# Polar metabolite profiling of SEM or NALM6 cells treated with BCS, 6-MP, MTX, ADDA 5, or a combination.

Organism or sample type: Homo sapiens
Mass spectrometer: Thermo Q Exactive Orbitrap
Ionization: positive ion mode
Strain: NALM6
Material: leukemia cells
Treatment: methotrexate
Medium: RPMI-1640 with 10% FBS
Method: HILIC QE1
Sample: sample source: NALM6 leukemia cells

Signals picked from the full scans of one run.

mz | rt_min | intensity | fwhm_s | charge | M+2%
135.080 | 8.85 | 1.1e5 | 30 | - | -
151.050 | 8.85 | 1.0e5 | 137 | - | -
192.068 | 8.85 | 9.3e4 | 24 | - | -
92.046 | 8.85 | 7.8e4 | 14 | - | -
111.091 | 8.88 | 7.1e5 | 360 | - | -
260.076 | 8.88 | 4.2e5 | 106 | - | -
163.058 | 8.88 | 3.5e5 | 32 | - | -
356.075 | 8.88 | 2.5e5 | 16 | - | -
150.055 | 8.88 | 2.0e5 | 98 | - | -
340.080 | 8.88 | 2.0e5 | 13 | - | -
336.140 | 8.88 | 1.9e5 | 16 | - | -
311.094 | 8.88 | 1.9e5 | 13 | - | -
351.043 | 8.88 | 1.8e5 | 22 | - | -
152.070 | 8.88 | 1.6e5 | 66 | - | -
128.070 | 8.88 | 1.5e5 | 82 | - | -
503.229 | 8.88 | 1.3e5 | 13 | - | -
135.055 | 8.88 | 1.1e5 | 35 | - | -
376.098 | 8.88 | 1.0e5 | 11 | - | -
362.156 | 8.88 | 9.7e4 | 21 | - | -
178.050 | 8.91 | 5.1e5 | 63 | - | -
493.075 | 8.91 | 2.5e5 | 21 | - | -
398.082 | 8.91 | 1.6e5 | 8 | - | -
134.060 | 8.91 | 1.2e5 | 16 | - | -
173.020 | 8.93 | 2.7e5 | 13 | - | -
420.318 | 8.93 | 1.3e5 | 18 | - | -
448.047 | 8.93 | 1.3e5 | 8 | - | -
428.384 | 8.93 | 1.1e5 | 19 | - | -
189.196 | 8.93 | 1.1e5 | 18 | - | -
338.156 | 8.93 | 1.1e5 | 13 | - | -
270.044 | 8.96 | 1.6e5 | 8 | - | -
170.081 | 8.96 | 1.5e5 | 27 | - | -
312.092 | 8.96 | 1.5e5 | 27 | - | -
338.119 | 8.99 | 6.6e5 | 40 | 1 | -
721.505 | 8.99 | 3.6e5 | 32 | - | -
366.083 | 8.99 | 2.4e5 | 19 | - | -
602.155 | 8.99 | 1.9e5 | 18 | - | -
500.065 | 8.99 | 1.9e5 | 22 | - | -
187.023 | 8.99 | 1.4e5 | 11 | - | -
321.044 | 8.99 | 1.3e5 | 10 | - | -
355.027 | 8.99 | 1.3e5 | 14 | - | -
170.044 | 8.99 | 1.2e5 | 84 | - | -
169.097 | 8.99 | 1.1e5 | 24 | - | -
140.070 | 8.99 | 9.8e4 | 22 | - | -
166.062 | 9.01 | 7.3e5 | 21 | - | -
320.061 | 9.01 | 3.8e5 | 30 | - | -
166.060 | 9.01 | 3.4e5 | 21 | - | -
292.113 | 9.01 | 3.0e5 | 32 | - | -
391.134 | 9.01 | 2.9e5 | 24 | - | -
351.102 | 9.01 | 2.2e5 | 39 | - | -
289.102 | 9.01 | 2.1e5 | 56 | - | -
315.079 | 9.01 | 1.7e5 | 18 | - | -
350.015 | 9.01 | 1.6e5 | 11 | - | -
321.053 | 9.01 | 1.2e5 | 14 | - | -
119.081 | 9.01 | 1.2e5 | 22 | - | -
161.070 | 9.01 | 1.0e5 | 21 | - | -
159.076 | 9.01 | 8.9e4 | 14 | - | -
136.075 | 9.01 | 8.6e4 | 11 | - | -
123.040 | 9.01 | 8.5e4 | 14 | - | -
350.119 | 9.04 | 2.1e5 | 13 | - | -
72.044 | 9.04 | 1.8e5 | 10 | - | -
761.586 | 9.04 | 1.8e5 | 66 | - | -
176.081 | 9.04 | 1.5e5 | 21 | - | -
197.103 | 9.04 | 1.4e5 | 127 | - | -
199.071 | 9.04 | 1.3e5 | 24 | - | -
161.082 | 9.04 | 1.2e5 | 27 | - | -
150.026 | 9.04 | 9.2e4 | 16 | - | -
131.085 | 9.07 | 8.7e4 | 35 | - | -
100.112 | 9.09 | 5.7e5 | 56 | - | -
205.082 | 9.09 | 5.1e5 | 18 | - | -
256.093 | 9.09 | 3.9e5 | 42 | - | -
339.070 | 9.09 | 2.9e5 | 14 | - | -
384.093 | 9.09 | 2.1e5 | 18 | - | -
182.165 | 9.09 | 1.4e5 | 10 | - | -
167.154 | 9.09 | 1.1e5 | 27 | - | -
150.127 | 9.09 | 1.1e5 | 16 | - | -
238.082 | 9.09 | 1.0e5 | 16 | - | -
245.113 | 9.12 | 8.4e5 | 18 | - | -
273.119 | 9.12 | 5.8e5 | 16 | - | -
248.123 | 9.12 | 3.2e5 | 68 | - | -
166.056 | 9.12 | 2.0e5 | 19 | - | -
198.060 | 9.12 | 1.8e5 | 11 | - | -
445.977 | 9.12 | 1.3e5 | 30 | - | -
228.050 | 9.12 | 1.3e5 | 27 | - | -
537.190 | 9.12 | 1.2e5 | 22 | - | -
239.138 | 9.12 | 1.2e5 | 53 | - | -
354.227 | 9.12 | 1.1e5 | 11 | - | -
188.103 | 9.12 | 1.0e5 | 21 | - | -
138.091 | 9.12 | 9.8e4 | 16 | - | -
315.058 | 9.15 | 3.3e5 | 13 | - | -
124.051 | 9.15 | 3.1e5 | 18 | - | -
166.015 | 9.15 | 2.5e5 | 10 | - | -
166.050 | 9.15 | 2.2e5 | 16 | - | -
139.074 | 9.15 | 2.0e5 | 16 | - | -
163.097 | 9.15 | 1.5e5 | 14 | - | -
85.028 | 9.15 | 1.4e5 | 35 | - | -
118.065 | 9.15 | 1.2e5 | 16 | - | -
103.039 | 9.15 | 1.1e5 | 13 | - | -
411.124 | 9.15 | 1.1e5 | 39 | - | -
359.109 | 9.15 | 1.0e5 | 11 | - | -
223.071 | 9.15 | 8.3e4 | 13 | - | -
